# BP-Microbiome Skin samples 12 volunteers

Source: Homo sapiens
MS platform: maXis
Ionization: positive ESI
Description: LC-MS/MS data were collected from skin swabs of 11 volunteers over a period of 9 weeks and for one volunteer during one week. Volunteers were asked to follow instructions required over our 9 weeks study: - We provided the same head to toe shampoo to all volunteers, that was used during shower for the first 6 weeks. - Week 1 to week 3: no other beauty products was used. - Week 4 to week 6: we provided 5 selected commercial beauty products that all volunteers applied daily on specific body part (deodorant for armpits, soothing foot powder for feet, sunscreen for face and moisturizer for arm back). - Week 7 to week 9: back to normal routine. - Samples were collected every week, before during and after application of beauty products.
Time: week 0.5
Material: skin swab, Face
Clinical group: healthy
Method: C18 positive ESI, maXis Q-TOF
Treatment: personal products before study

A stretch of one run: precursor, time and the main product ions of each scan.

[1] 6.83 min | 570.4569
m/z 102.0694 -- 207, 133.0855 -- 235, 140.0663 -- 142, 221.1399 -- 146, 322.1671 -- 154, 327.2178 -- 161, 387.0293 -- 154, 553.4360 -- 687, 554.4306 -- 230, 570.4556 -- 999.

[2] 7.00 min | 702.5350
m/z 89.0560 -- 480, 115.0762 -- 426, 146.0891 -- 420, 151.0978 -- 500, 227.1948 -- 380, 255.2092 -- 433, 557.2902 -- 406, 569.7769 -- 539, 603.5312 -- 386, 702.5269 -- 999.

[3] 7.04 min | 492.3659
m/z 89.0586 -- 999, 125.0952 -- 367, 167.0700 -- 388, 171.1181 -- 457, 175.0674 -- 404, 227.2297 -- 484, 288.9279 -- 430, 332.2716 -- 383, 392.7462 -- 659, 484.3517 -- 569.

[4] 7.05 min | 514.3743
m/z 227.1607 -- 752, 249.9127 -- 788, 399.2813 -- 999, 400.2973 -- 752, 441.3079 -- 741, 446.6544 -- 741, 471.4582 -- 752, 505.8632 -- 788, 506.3805 -- 905, 508.3372 -- 752.

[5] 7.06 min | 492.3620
m/z 149.0936 -- 589, 149.1325 -- 535, 151.1469 -- 535, 175.1517 -- 606, 243.1447 -- 544, 286.0421 -- 580, 314.9680 -- 544, 335.2935 -- 740, 483.8550 -- 999, 492.3564 -- 562.

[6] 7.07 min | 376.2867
m/z 190.9935 -- 389, 217.1026 -- 380, 234.9690 -- 444, 241.1957 -- 404, 245.0859 -- 333, 272.8670 -- 460, 311.0359 -- 333, 339.9067 -- 333, 357.2757 -- 389, 376.2888 -- 999.

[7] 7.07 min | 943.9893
m/z 95.0465 -- 456, 329.1735 -- 434, 342.6795 -- 456, 399.1965 -- 470, 416.1419 -- 427, 640.4946 -- 478, 940.3067 -- 528, 940.7883 -- 637, 941.5718 -- 500, 943.9981 -- 999.

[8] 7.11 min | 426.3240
m/z 89.0587 -- 999, 102.0664 -- 678, 133.0946 -- 641, 166.0846 -- 706, 232.1312 -- 880, 318.1941 -- 586, 324.3235 -- 687, 329.1731 -- 578, 368.2630 -- 586, 417.8140 -- 568.

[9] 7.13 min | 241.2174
m/z 93.0722 -- 516, 99.1149 -- 500, 111.0802 -- 475, 115.0742 -- 556, 125.1352 -- 483, 133.1038 -- 564, 153.1207 -- 532, 163.1439 -- 596, 181.1499 -- 483, 223.2082 -- 999.

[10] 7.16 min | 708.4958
m/z 111.0823 -- 153, 199.1421 -- 151, 227.1218 -- 123, 254.1340 -- 140, 492.8063 -- 131, 704.5399 -- 197, 705.5472 -- 161, 706.0876 -- 155, 706.5428 -- 153, 708.4938 -- 999.

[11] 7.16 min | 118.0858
m/z 82.3728 -- 126, 118.0855 -- 999.

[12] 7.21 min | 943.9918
m/z 80.9500 -- 377, 190.9219 -- 412, 212.1340 -- 496, 225.1457 -- 398, 232.0919 -- 454, 455.3509 -- 454, 540.2651 -- 384, 568.8759 -- 440, 924.4024 -- 461, 943.9870 -- 999.

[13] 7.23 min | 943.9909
m/z 177.1092 -- 561, 269.0090 -- 508, 332.2353 -- 491, 363.1501 -- 500, 415.2339 -- 491, 425.2097 -- 570, 489.8715 -- 535, 603.2974 -- 500, 941.1233 -- 543, 943.9813 -- 999.

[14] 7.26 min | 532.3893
m/z 118.0856 -- 320, 133.0855 -- 234, 237.8727 -- 259, 269.2242 -- 234, 297.2385 -- 259, 386.8415 -- 286, 494.2990 -- 329, 529.3459 -- 247, 530.3438 -- 238, 532.3903 -- 999.

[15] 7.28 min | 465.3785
m/z 89.0559 -- 684, 90.9764 -- 684, 133.0855 -- 630, 147.1001 -- 651, 183.2061 -- 793, 195.1182 -- 738, 224.0643 -- 608, 255.2285 -- 674, 283.1746 -- 999, 426.8880 -- 630.

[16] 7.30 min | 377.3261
m/z 89.0620 -- 812, 109.1058 -- 269, 111.1147 -- 318, 127.1537 -- 324, 133.0861 -- 609, 151.0981 -- 285, 169.0520 -- 313, 177.1096 -- 335, 195.1217 -- 845, 377.3300 -- 999.

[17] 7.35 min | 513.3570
m/z 132.9891 -- 639, 171.1415 -- 503, 192.1821 -- 488, 199.1326 -- 533, 205.1281 -- 466, 249.9145 -- 473, 293.2181 -- 496, 397.2761 -- 714, 451.2539 -- 481, 513.3518 -- 999.

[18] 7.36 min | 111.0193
m/z 90.5219 -- 482, 98.5106 -- 999, 99.5159 -- 588, 108.0183 -- 319, 108.5127 -- 198.

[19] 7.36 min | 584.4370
m/z 251.2552 -- 444, 283.1786 -- 518, 283.2656 -- 488, 311.3165 -- 518, 325.9677 -- 607, 536.3174 -- 451, 567.4453 -- 570, 578.6857 -- 496, 578.9200 -- 525, 584.4399 -- 999.

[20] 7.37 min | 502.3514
m/z 89.0609 -- 531, 133.0855 -- 695, 175.0938 -- 515, 177.1113 -- 601, 197.2279 -- 531, 221.1377 -- 999, 392.7485 -- 921, 393.2451 -- 578, 491.8565 -- 656, 493.8333 -- 585.

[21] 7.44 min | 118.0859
m/z 97.9659 -- 200, 100.0250 -- 219, 102.0512 -- 223, 107.0184 -- 219, 118.0851 -- 999.

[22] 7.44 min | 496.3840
m/z 219.1722 -- 699, 245.2256 -- 699, 263.1718 -- 650, 270.3112 -- 553, 291.0569 -- 689, 418.3097 -- 640, 459.3596 -- 582, 479.4030 -- 999, 493.3508 -- 679, 496.3862 -- 747.

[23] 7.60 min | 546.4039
m/z 135.0073 -- 193, 168.1097 -- 203, 209.1105 -- 193, 254.1434 -- 221, 271.1979 -- 182, 276.8779 -- 218, 426.1324 -- 196, 429.9986 -- 253, 541.9993 -- 178, 546.4027 -- 999.

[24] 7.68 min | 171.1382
m/z 101.0596 -- 118, 148.9722 -- 409, 151.9422 -- 464, 169.0905 -- 346, 171.1351 -- 999.

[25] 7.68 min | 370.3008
m/z 134.1057 -- 255, 177.1594 -- 261, 184.8997 -- 311, 253.2189 -- 255, 258.9290 -- 250, 261.2662 -- 244, 268.0902 -- 239, 268.2589 -- 255, 368.2875 -- 233, 370.2973 -- 999.

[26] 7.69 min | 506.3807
m/z 89.0578 -- 956, 177.1131 -- 999, 199.1224 -- 791, 210.1208 -- 599, 254.1435 -- 634, 287.8678 -- 643, 313.2274 -- 599, 384.2469 -- 704, 393.7655 -- 721, 497.8611 -- 930.

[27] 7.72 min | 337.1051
m/z 238.1364 -- 250, 291.2097 -- 228, 293.7017 -- 114, 293.7800 -- 153, 335.2131 -- 289, 337.1049 -- 999.

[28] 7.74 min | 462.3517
m/z 133.0853 -- 729, 149.0643 -- 581, 166.0897 -- 688, 282.2189 -- 679, 298.1952 -- 540, 325.2151 -- 622, 453.8369 -- 941, 454.3307 -- 999, 454.8333 -- 622, 456.3226 -- 753.

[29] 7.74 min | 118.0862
m/z 107.2386 -- 380, 118.0884 -- 999.

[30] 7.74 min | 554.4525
m/z 133.0877 -- 532, 134.0871 -- 446, 142.0945 -- 554, 177.1114 -- 999, 298.6794 -- 568, 453.2363 -- 489, 494.2897 -- 446, 528.9942 -- 489, 537.4329 -- 582, 538.4419 -- 489.

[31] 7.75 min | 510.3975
m/z 89.0609 -- 302, 100.1224 -- 362, 112.1184 -- 284, 133.0816 -- 495, 243.1443 -- 302, 259.1528 -- 293, 360.7066 -- 358, 400.0742 -- 280, 465.3781 -- 449, 510.4004 -- 999.

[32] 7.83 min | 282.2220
m/z 94.0702 -- 170, 107.9650 -- 203, 134.0950 -- 353, 181.1613 -- 236, 208.0368 -- 80, 210.1265 -- 193, 215.0219 -- 40, 218.7840 -- 20, 263.2655 -- 127, 282.2231 -- 999.

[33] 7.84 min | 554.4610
m/z 113.1311 -- 352, 123.1263 -- 347, 200.9527 -- 318, 247.1378 -- 387, 250.1754 -- 358, 283.2587 -- 445, 329.2165 -- 335, 368.7936 -- 341, 537.4243 -- 335, 554.4684 -- 999.

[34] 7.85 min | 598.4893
m/z 133.0859 -- 218, 177.1106 -- 177, 211.2461 -- 199, 339.7233 -- 182, 371.2299 -- 190, 478.3027 -- 185, 581.4562 -- 276, 582.4846 -- 552, 595.3984 -- 199, 598.4900 -- 999.

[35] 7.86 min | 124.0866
m/z 100.0290 -- 384, 124.0876 -- 999.

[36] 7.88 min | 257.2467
m/z 81.0716 -- 432, 85.1014 -- 462, 89.0600 -- 350, 95.0851 -- 544, 99.1244 -- 522, 123.1152 -- 470, 129.1293 -- 477, 150.1195 -- 462, 219.2033 -- 500, 257.2435 -- 999.

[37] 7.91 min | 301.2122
m/z 113.0592 -- 191, 143.0677 -- 72, 147.0855 -- 175, 155.1245 -- 159, 225.2291 -- 255, 258.2473 -- 215, 265.2560 -- 123, 276.2594 -- 163, 283.1735 -- 255, 301.2127 -- 999.

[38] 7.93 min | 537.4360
m/z 83.0870 -- 428, 133.0851 -- 999, 159.8320 -- 482, 177.1146 -- 503, 179.1282 -- 476, 295.6810 -- 455, 327.2068 -- 449, 373.1086 -- 449, 527.3270 -- 482, 537.4415 -- 883.

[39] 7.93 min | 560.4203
m/z 107.9645 -- 106, 177.1144 -- 93, 225.0562 -- 93, 233.1167 -- 95, 295.9306 -- 91, 301.2757 -- 103, 432.9883 -- 113, 549.8991 -- 105, 558.2059 -- 93, 560.4225 -- 999.

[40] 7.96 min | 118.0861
m/z 117.1477 -- 198, 117.9603 -- 254, 118.0861 -- 999, 118.4856 -- 66.

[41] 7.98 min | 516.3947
m/z 89.0601 -- 233, 178.1160 -- 241, 242.9245 -- 273, 255.9340 -- 233, 277.1889 -- 230, 419.3834 -- 241, 442.2287 -- 198, 481.3597 -- 230, 513.4191 -- 241, 516.3936 -- 999.

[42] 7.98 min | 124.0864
m/z 123.0932 -- 320, 124.0191 -- 337, 124.0346 -- 208, 124.0869 -- 999.

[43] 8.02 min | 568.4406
m/z 99.1164 -- 203, 110.0942 -- 203, 117.0917 -- 277, 161.0834 -- 243, 193.1505 -- 206, 195.1365 -- 230, 327.2088 -- 277, 523.4305 -- 203, 551.4553 -- 260, 568.4440 -- 999.

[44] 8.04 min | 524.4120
m/z 125.0996 -- 157, 141.1671 -- 254, 184.8962 -- 173, 264.2728 -- 179, 327.2033 -- 154, 381.3447 -- 165, 468.3553 -- 149, 477.3163 -- 146, 508.3909 -- 165, 524.4131 -- 999.

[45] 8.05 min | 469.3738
m/z 82.9892 -- 537, 111.0789 -- 527, 184.8862 -- 684, 188.0923 -- 666, 283.1818 -- 611, 333.1925 -- 583, 425.3325 -- 527, 460.3703 -- 509, 467.3706 -- 684, 469.3725 -- 999.

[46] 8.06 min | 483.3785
m/z 90.9745 -- 361, 226.9571 -- 356, 297.8799 -- 330, 301.2173 -- 330, 325.2753 -- 356, 367.2874 -- 345, 480.3878 -- 309, 481.3589 -- 471, 481.4036 -- 544, 483.3764 -- 999.

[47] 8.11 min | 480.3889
m/z 133.0879 -- 464, 239.1466 -- 516, 256.2205 -- 385, 268.1848 -- 340, 342.2711 -- 307, 435.3800 -- 346, 463.3626 -- 340, 463.4016 -- 366, 478.4204 -- 405, 480.3945 -- 999.

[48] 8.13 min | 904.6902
m/z 80.9447 -- 176, 115.1137 -- 240, 117.0917 -- 181, 145.1010 -- 189, 173.1500 -- 312, 174.1560 -- 179, 226.9542 -- 163, 231.1914 -- 248, 887.6733 -- 221, 904.6919 -- 999.

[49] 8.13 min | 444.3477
m/z 114.8760 -- 256, 115.1062 -- 227, 121.1032 -- 182, 189.0506 -- 290, 262.8949 -- 256, 306.8883 -- 212, 369.2445 -- 204, 419.2501 -- 186, 442.3229 -- 267, 444.3489 -- 999.

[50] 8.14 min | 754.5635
m/z 115.1113 -- 411, 117.0919 -- 455, 133.0901 -- 344, 173.1500 -- 583, 215.1275 -- 999, 270.2267 -- 433, 342.7752 -- 322, 750.5386 -- 605, 752.0706 -- 333, 754.5620 -- 350.

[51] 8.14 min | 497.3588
m/z 173.1369 -- 554, 200.2068 -- 470, 352.1502 -- 479, 381.2754 -- 999, 382.2825 -- 714, 384.2304 -- 537, 439.3150 -- 630, 440.3372 -- 571, 494.5662 -- 630, 497.3570 -- 756.

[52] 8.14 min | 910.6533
m/z 89.0620 -- 427, 143.1059 -- 434, 311.2885 -- 391, 339.2108 -- 413, 360.7713 -- 413, 427.2702 -- 463, 546.0894 -- 398, 655.1018 -- 434, 845.1740 -- 405, 910.6538 -- 999.

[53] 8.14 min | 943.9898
m/z 241.2204 -- 710, 315.2362 -- 883, 373.2088 -- 999, 419.9342 -- 710, 424.1939 -- 796, 424.3454 -- 695, 469.3242 -- 926, 627.6738 -- 724, 655.4835 -- 810, 917.5198 -- 738.

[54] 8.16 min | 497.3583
m/z 225.1130 -- 453, 251.3150 -- 467, 256.9751 -- 474, 301.2896 -- 410, 334.9767 -- 481, 381.2782 -- 999, 395.3134 -- 460, 424.2960 -- 410, 494.5596 -- 611, 497.3616 -- 826.

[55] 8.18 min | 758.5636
m/z 89.0600 -- 251, 205.1052 -- 370, 216.9178 -- 201, 242.8469 -- 234, 309.2676 -- 271, 310.8288 -- 275, 569.8481 -- 238, 598.4241 -- 230, 637.1677 -- 243, 758.5634 -- 999.

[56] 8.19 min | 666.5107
m/z 102.0271 -- 395, 117.0896 -- 444, 168.1044 -- 364, 197.1160 -- 395, 215.1263 -- 999, 215.1588 -- 376, 218.9369 -- 389, 249.1764 -- 401, 613.4566 -- 376, 666.5187 -- 635.

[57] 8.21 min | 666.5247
m/z 145.1227 -- 999, 146.1306 -- 537, 175.1357 -- 739, 215.1260 -- 571, 217.1873 -- 697, 223.8410 -- 638, 262.2085 -- 604, 650.5255 -- 571, 663.4774 -- 940, 664.6863 -- 630.

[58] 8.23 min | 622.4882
m/z 174.0770 -- 239, 215.1281 -- 999, 216.1271 -- 216, 217.1374 -- 273, 227.1997 -- 258, 260.1586 -- 243, 392.2388 -- 315, 617.7376 -- 251, 620.7502 -- 216, 622.4894 -- 353.

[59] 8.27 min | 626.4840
m/z 133.0864 -- 277, 177.1100 -- 228, 250.8613 -- 245, 265.1461 -- 285, 391.1936 -- 269, 424.7915 -- 224, 429.9079 -- 228, 585.6786 -- 257, 624.4113 -- 245, 626.4905 -- 999.

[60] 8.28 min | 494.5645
m/z 107.9625 -- 279, 117.0853 -- 365, 158.9636 -- 344, 195.1116 -- 279, 251.1952 -- 279, 291.9056 -- 285, 301.8073 -- 338, 471.8163 -- 295, 479.3945 -- 274, 494.5660 -- 999.

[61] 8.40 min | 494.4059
m/z 105.0515 -- 491, 162.0618 -- 425, 169.1245 -- 826, 212.9808 -- 461, 245.2263 -- 419, 301.2155 -- 407, 449.3800 -- 999, 450.3848 -- 580, 477.4285 -- 413, 494.4018 -- 993.

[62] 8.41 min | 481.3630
m/z 90.9784 -- 419, 115.1106 -- 321, 140.0712 -- 604, 166.0902 -- 321, 187.1396 -- 345, 276.0421 -- 395, 300.8141 -- 407, 444.3474 -- 364, 465.3839 -- 401, 481.3628 -- 999.

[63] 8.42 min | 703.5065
m/z 133.0885 -- 380, 184.8890 -- 300, 195.1035 -- 228, 424.3086 -- 248, 443.8347 -- 248, 657.3732 -- 256, 676.9153 -- 240, 694.9799 -- 280, 696.0118 -- 260, 703.5095 -- 999.

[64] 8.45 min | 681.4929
m/z 131.0700 -- 270, 133.0876 -- 422, 177.1158 -- 463, 215.1330 -- 232, 251.1732 -- 273, 276.1639 -- 249, 291.1861 -- 252, 317.7116 -- 263, 672.9765 -- 297, 681.4926 -- 999.

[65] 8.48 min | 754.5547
m/z 115.1319 -- 783, 173.1684 -- 495, 232.1830 -- 540, 243.1581 -- 999, 265.1755 -- 549, 298.7452 -- 576, 429.2780 -- 675, 720.2795 -- 513, 723.5002 -- 504, 752.4558 -- 567.

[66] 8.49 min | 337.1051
m/z 200.8571 -- 71, 205.1310 -- 391, 253.1210 -- 245, 335.1806 -- 212, 337.1063 -- 999.

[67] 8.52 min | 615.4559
m/z 133.0871 -- 439, 177.1076 -- 462, 333.7916 -- 263, 341.3358 -- 361, 421.2386 -- 253, 606.9442 -- 638, 607.1756 -- 267, 607.4438 -- 904, 609.4165 -- 500, 615.4541 -- 999.

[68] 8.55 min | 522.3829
m/z 81.0323 -- 999, 115.1099 -- 966, 143.1084 -- 544, 159.1067 -- 593, 173.1553 -- 853, 214.1518 -- 837, 342.7753 -- 569, 381.3290 -- 585, 389.2580 -- 609, 389.8387 -- 593.

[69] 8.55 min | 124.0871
m/z 123.0581 -- 617, 123.0978 -- 528, 124.0369 -- 447, 124.0886 -- 999.

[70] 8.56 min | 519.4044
m/z 115.1125 -- 740, 173.1564 -- 999, 185.1352 -- 554, 233.1808 -- 269, 249.0482 -- 256, 269.7173 -- 540, 301.2209 -- 305, 307.2529 -- 282, 371.2644 -- 236, 404.2410 -- 239.

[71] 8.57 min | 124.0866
m/z 123.0868 -- 192, 123.8754 -- 72, 124.0348 -- 133, 124.0857 -- 999.

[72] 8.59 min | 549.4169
m/z 133.0838 -- 797, 177.1088 -- 409, 188.0996 -- 606, 215.1225 -- 500, 243.1519 -- 399, 341.3405 -- 643, 537.0063 -- 393, 540.9035 -- 999, 541.3973 -- 420, 541.9138 -- 701.

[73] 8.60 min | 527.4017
m/z 124.0824 -- 581, 133.0854 -- 934, 221.1488 -- 688, 295.6914 -- 999, 341.3412 -- 622, 361.1187 -- 753, 384.2431 -- 598, 518.8824 -- 794, 519.3932 -- 614, 525.3616 -- 622.

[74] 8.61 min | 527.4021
m/z 133.0863 -- 729, 146.0988 -- 389, 166.0899 -- 345, 177.1111 -- 862, 341.3423 -- 367, 392.7460 -- 508, 503.3095 -- 451, 518.8848 -- 999, 519.3820 -- 681, 521.3738 -- 358.

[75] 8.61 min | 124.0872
m/z 102.1056 -- 115, 124.0860 -- 999.

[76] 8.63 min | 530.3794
m/z 87.0418 -- 598, 89.0568 -- 999, 133.0865 -- 824, 177.1109 -- 525, 199.1327 -- 457, 342.1830 -- 435, 384.2438 -- 418, 392.7434 -- 993, 521.3736 -- 406, 521.8677 -- 813.

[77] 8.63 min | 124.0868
m/z 123.0537 -- 170, 123.0867 -- 142, 124.0357 -- 272, 124.0885 -- 999.

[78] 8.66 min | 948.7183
m/z 114.1400 -- 146, 117.0906 -- 264, 133.0869 -- 280, 177.1116 -- 252, 298.3264 -- 165, 341.3416 -- 174, 386.3886 -- 160, 558.6437 -- 146, 946.8415 -- 153, 948.7172 -- 999.

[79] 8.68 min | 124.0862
m/z 81.0467 -- 41, 124.0874 -- 999.

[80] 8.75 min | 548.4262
m/z 115.1123 -- 819, 173.1530 -- 999, 175.1328 -- 578, 214.1567 -- 507, 233.1748 -- 492, 243.1743 -- 589, 272.1993 -- 424, 540.4113 -- 501, 540.9126 -- 399, 548.4252 -- 404.

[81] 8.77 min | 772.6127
m/z 89.0639 -- 114, 99.1177 -- 154, 133.0875 -- 95, 169.1967 -- 111, 177.1139 -- 182, 207.1347 -- 92, 690.1842 -- 125, 755.5840 -- 110, 756.6133 -- 95, 772.6108 -- 999.

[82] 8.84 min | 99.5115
m/z 81.6401 -- 46, 97.0082 -- 999.

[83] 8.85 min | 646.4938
m/z 85.1015 -- 999, 98.9870 -- 940, 110.0630 -- 837, 210.1151 -- 881, 238.8825 -- 940, 239.1561 -- 926, 284.8066 -- 837, 354.8132 -- 867, 371.2449 -- 852, 592.2740 -- 896.

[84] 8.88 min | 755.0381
m/z 161.0560 -- 795, 320.8662 -- 783, 328.7553 -- 903, 386.7949 -- 951, 391.2255 -- 939, 503.3792 -- 807, 616.7114 -- 842, 621.4244 -- 999, 664.6206 -- 842, 747.5343 -- 771.

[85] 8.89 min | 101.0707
m/z 75.8270 -- 436, 101.0717 -- 999.

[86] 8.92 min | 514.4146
m/z 82.9458 -- 448, 242.8410 -- 365, 243.8457 -- 442, 268.8102 -- 358, 328.0167 -- 346, 331.2072 -- 346, 446.7343 -- 346, 479.3601 -- 339, 487.3275 -- 333, 514.4136 -- 999.

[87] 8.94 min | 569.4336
m/z 117.0895 -- 572, 164.9224 -- 527, 173.1556 -- 999, 185.1334 -- 361, 190.9000 -- 472, 298.2662 -- 339, 335.8103 -- 355, 348.2674 -- 400, 540.0156 -- 372, 566.5076 -- 316.

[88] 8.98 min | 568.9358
m/z 111.1189 -- 675, 115.1127 -- 999, 117.0890 -- 815, 117.1048 -- 587, 175.1349 -- 762, 214.1588 -- 727, 215.1300 -- 736, 311.2746 -- 762, 552.5005 -- 666, 553.4971 -- 745.

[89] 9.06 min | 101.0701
m/z 101.0196 -- 685, 101.0714 -- 999, 101.1096 -- 508.

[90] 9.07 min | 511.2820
m/z 108.9127 -- 161, 121.1031 -- 166, 142.9388 -- 999, 168.9200 -- 287, 178.9580 -- 187, 276.1705 -- 161, 342.9186 -- 174, 413.2594 -- 163, 465.3831 -- 169, 488.2537 -- 206.

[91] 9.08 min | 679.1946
m/z 142.9391 -- 999, 184.8902 -- 277, 264.8464 -- 510, 369.3519 -- 294, 411.3743 -- 253, 447.7095 -- 245, 506.8592 -- 249, 511.2806 -- 522, 529.2935 -- 363, 667.4469 -- 261.

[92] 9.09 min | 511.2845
m/z 81.0306 -- 57, 142.9387 -- 999, 149.1301 -- 51, 160.9520 -- 115, 226.9513 -- 79, 269.2506 -- 58, 395.2426 -- 54, 425.3208 -- 53, 494.4852 -- 58, 511.2816 -- 200.

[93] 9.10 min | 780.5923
m/z 115.1121 -- 918, 117.0894 -- 725, 164.9167 -- 592, 231.1958 -- 637, 232.9040 -- 562, 270.7205 -- 644, 326.8227 -- 592, 487.3454 -- 592, 614.7286 -- 533, 780.5917 -- 999.

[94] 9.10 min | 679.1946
m/z 142.9382 -- 999, 164.9248 -- 449, 206.1461 -- 270, 262.8687 -- 259, 264.8438 -- 367, 310.8488 -- 323, 320.8592 -- 237, 511.2794 -- 327, 512.2826 -- 280, 559.4051 -- 234.

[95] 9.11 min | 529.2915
m/z 120.9567 -- 239, 125.0998 -- 224, 142.9382 -- 999, 208.9183 -- 220, 259.0573 -- 246, 274.2119 -- 239, 315.2929 -- 242, 495.4981 -- 242, 511.2839 -- 433, 527.4284 -- 242.

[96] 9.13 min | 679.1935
m/z 85.9840 -- 182, 142.9394 -- 999, 223.1725 -- 200, 264.8433 -- 377, 284.8122 -- 229, 287.2138 -- 190, 511.2764 -- 219, 511.3013 -- 182, 512.2874 -- 198, 563.4223 -- 182.

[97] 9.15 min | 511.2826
m/z 142.9394 -- 999, 175.9473 -- 131, 193.1178 -- 131, 221.1421 -- 126, 316.2928 -- 118, 370.3573 -- 115, 375.8021 -- 111, 381.7875 -- 109, 426.8311 -- 145, 511.2778 -- 271.

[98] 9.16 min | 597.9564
m/z 115.1118 -- 553, 117.0890 -- 705, 142.9397 -- 553, 173.1547 -- 999, 175.1308 -- 361, 177.1439 -- 474, 219.9533 -- 356, 249.2115 -- 412, 256.9085 -- 372, 301.2176 -- 372.

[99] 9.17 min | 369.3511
m/z 81.0718 -- 579, 90.9727 -- 401, 136.9642 -- 394, 176.1531 -- 559, 179.1844 -- 335, 185.9775 -- 355, 187.1474 -- 355, 219.2170 -- 414, 324.8099 -- 440, 369.3521 -- 999.

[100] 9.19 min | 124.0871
m/z 92.1158 -- 60, 124.0869 -- 999.

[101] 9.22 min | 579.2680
m/z 142.9395 -- 297, 164.9205 -- 999, 210.9224 -- 322, 240.9765 -- 187, 259.9153 -- 162, 299.2676 -- 159, 352.0382 -- 172, 352.8058 -- 199, 375.1660 -- 178, 410.2100 -- 227.

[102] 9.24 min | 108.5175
m/z 99.5088 -- 999.

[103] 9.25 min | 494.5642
m/z 90.9770 -- 497, 137.1291 -- 340, 158.9647 -- 572, 184.8943 -- 356, 253.8679 -- 324, 310.8360 -- 308, 314.0054 -- 330, 326.8834 -- 340, 449.3810 -- 367, 494.5631 -- 999.

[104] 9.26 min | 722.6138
m/z 132.9893 -- 320, 147.1171 -- 246, 164.9197 -- 335, 184.8918 -- 209, 227.1998 -- 188, 255.2328 -- 999, 256.2328 -- 295, 352.8219 -- 194, 635.4485 -- 191, 722.6152 -- 738.

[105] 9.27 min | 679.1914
m/z 115.1126 -- 490, 142.9395 -- 999, 256.2301 -- 653, 264.8447 -- 842, 321.0585 -- 575, 343.7771 -- 424, 348.8788 -- 444, 511.2793 -- 960, 512.2817 -- 764, 664.4486 -- 450.

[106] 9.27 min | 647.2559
m/z 90.9821 -- 666, 166.9211 -- 555, 169.1243 -- 564, 191.1832 -- 574, 232.9041 -- 999, 253.2108 -- 564, 532.7969 -- 721, 626.4653 -- 574, 644.0618 -- 574, 645.4752 -- 583.

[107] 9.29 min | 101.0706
m/z 82.9404 -- 376, 101.0725 -- 999.

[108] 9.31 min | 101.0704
m/z 100.0888 -- 187, 101.0711 -- 999.

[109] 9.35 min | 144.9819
m/z 103.9580 -- 247, 105.9519 -- 188, 121.9667 -- 999, 131.9642 -- 170, 144.9805 -- 596.

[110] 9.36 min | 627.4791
m/z 87.0436 -- 787, 115.1120 -- 999, 117.0922 -- 778, 134.0920 -- 575, 159.1468 -- 583, 173.1499 -- 884, 191.1667 -- 583, 231.1959 -- 849, 243.1850 -- 637, 627.4832 -- 672.

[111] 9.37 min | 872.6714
m/z 114.1336 -- 387, 133.0879 -- 393, 203.0579 -- 393, 283.2601 -- 999, 284.2618 -- 518, 310.2827 -- 443, 385.0765 -- 506, 543.8990 -- 393, 836.9932 -- 487, 853.5750 -- 437.

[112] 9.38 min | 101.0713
m/z 101.0706 -- 999.

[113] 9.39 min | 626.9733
m/z 174.1561 -- 999, 204.1472 -- 575, 226.9482 -- 807, 231.1945 -- 616, 249.2176 -- 533, 290.2306 -- 608, 299.2403 -- 907, 302.8654 -- 558, 330.9470 -- 583, 383.8176 -- 533.

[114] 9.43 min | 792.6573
m/z 165.1231 -- 140, 169.1952 -- 151, 218.0030 -- 147, 226.9514 -- 189, 238.0019 -- 127, 281.2488 -- 999, 283.2616 -- 226, 284.8138 -- 176, 697.4844 -- 129, 792.6600 -- 591.

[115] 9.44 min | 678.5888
m/z 142.9350 -- 306, 164.9086 -- 215, 169.2021 -- 225, 241.2207 -- 299, 255.2318 -- 999, 268.8204 -- 222, 269.2488 -- 219, 565.7142 -- 225, 675.5287 -- 232, 678.5904 -- 760.

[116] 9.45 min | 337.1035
m/z 177.8719 -- 859, 190.9027 -- 999, 226.9599 -- 666, 242.8501 -- 578, 268.9046 -- 403, 289.8713 -- 719, 291.9464 -- 754.

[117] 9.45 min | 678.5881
m/z 142.9370 -- 101, 184.8916 -- 98, 228.2045 -- 106, 228.2256 -- 98, 255.2303 -- 999, 256.2374 -- 358, 270.2362 -- 100, 462.2490 -- 106, 509.1442 -- 110, 678.5853 -- 513.

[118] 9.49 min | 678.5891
m/z 90.9764 -- 229, 107.0823 -- 174, 190.9018 -- 167, 228.2076 -- 243, 255.2327 -- 999, 256.2329 -- 279, 257.0388 -- 195, 291.2200 -- 200, 359.9296 -- 176, 678.5856 -- 884.
